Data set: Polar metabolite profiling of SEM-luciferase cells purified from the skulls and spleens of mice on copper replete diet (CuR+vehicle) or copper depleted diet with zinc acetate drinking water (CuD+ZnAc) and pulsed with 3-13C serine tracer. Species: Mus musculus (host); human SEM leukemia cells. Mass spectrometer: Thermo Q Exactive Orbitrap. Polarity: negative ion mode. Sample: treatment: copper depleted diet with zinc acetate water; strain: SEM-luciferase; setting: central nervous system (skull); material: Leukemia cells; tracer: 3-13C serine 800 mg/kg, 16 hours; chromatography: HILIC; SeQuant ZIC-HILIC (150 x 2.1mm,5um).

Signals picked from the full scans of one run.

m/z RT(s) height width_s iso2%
300.018 400 3.2e5 23 -
393.050 400 2.7e5 8 -
154.981 400 2.4e5 14 -
103.004 401 2.3e6 6 -
331.068 401 6.4e5 28 -
111.020 401 5.9e5 21 -
403.062 401 5.7e5 24 -
227.202 401 5.0e5 63 -
173.093 401 4.1e5 15 -
578.932 401 4.1e5 13 -
168.025 401 4.0e5 13 -
80.012 401 3.4e5 57 -
88.012 401 2.3e5 9 -
212.003 401 2.2e5 13 -
100.004 403 1.2e6 70 -
136.041 403 9.1e5 95 -
183.013 403 5.1e5 73 -
247.995 403 3.0e5 25 -
393.068 403 1.7e5 9 -
173.082 404 6.3e5 21 -
359.050 404 4.0e5 12 -
422.005 404 3.1e5 22 -
394.069 404 3.0e5 13 -
342.045 404 2.9e5 23 -
187.062 404 2.2e5 14 -
395.064 405 9.7e5 12 -
351.075 405 8.2e5 10 -
212.018 405 4.4e5 44 -
98.490 405 3.9e5 24 -
263.041 405 3.7e5 22 -
132.031 405 2.5e5 23 -
185.046 405 1.9e5 7 -
349.015 406 1.2e6 17 -
433.081 406 1.2e6 10 -
102.056 406 7.7e5 16 -
495.081 406 4.6e5 21 -
98.025 406 4.4e5 84 -
413.075 406 2.5e5 13 -
361.059 406 2.3e5 7 -
407.064 406 2.0e5 9 -
272.022 407 6.9e5 16 -
201.052 407 6.2e5 13 -
323.080 407 4.8e5 18 -
267.073 407 2.9e5 10 -
258.024 408 9.6e5 17 -
134.048 408 9.1e5 91 -
366.074 408 9.1e5 17 -
369.086 408 7.1e5 17 -
305.024 408 6.4e5 14 -
383.065 408 5.6e5 13 -
140.036 408 3.1e5 28 -
353.010 408 2.5e5 7 -
365.054 410 2.2e6 24 -
277.038 410 8.7e5 10 -
221.082 410 7.3e5 65 -
359.024 410 5.6e5 15 -
129.031 410 5.2e5 62 -
403.557 410 4.8e5 17 -
292.068 410 3.4e5 24 -
175.062 410 3.1e5 16 -
241.218 410 2.9e5 20 -
291.000 411 6.8e5 30 -
377.054 411 3.9e5 29 -
321.064 411 3.7e5 23 -
163.017 411 3.5e5 10 -
353.037 411 3.1e5 18 -
81.046 411 2.9e5 23 -
319.996 411 2.3e5 9 -
135.024 412 1.5e6 9 -
357.069 412 5.1e5 27 -
329.074 412 4.6e5 14 -
373.063 412 3.7e5 20 -
149.046 412 3.1e5 14 -
173.002 412 2.7e5 6 -
338.079 413 9.9e5 17 -
86.025 413 7.6e5 42 -
317.995 413 5.6e5 15 -
363.095 413 5.2e5 54 -
163.031 413 4.8e5 14 -
135.072 413 4.5e5 9 -
74.025 413 4.1e5 59 -
318.988 413 3.9e5 12 -
307.030 413 3.6e5 10 -
163.081 413 2.9e5 15 -
200.998 413 2.8e5 14 -
235.046 413 2.6e5 9 -
336.063 414 2.4e6 22 -
72.993 414 1.9e6 73 -
376.051 414 1.0e6 27 -
377.035 414 6.9e5 21 -
95.980 414 6.8e5 55 -
369.014 414 6.2e5 15 -
322.048 414 4.3e5 17 -
211.002 415 2.2e6 21 -
349.040 415 1.9e6 17 -
263.058 415 1.9e6 23 -
348.056 415 1.1e6 20 -
405.086 415 6.0e5 46 -
197.978 415 5.6e5 25 -
340.079 415 5.5e5 20 -
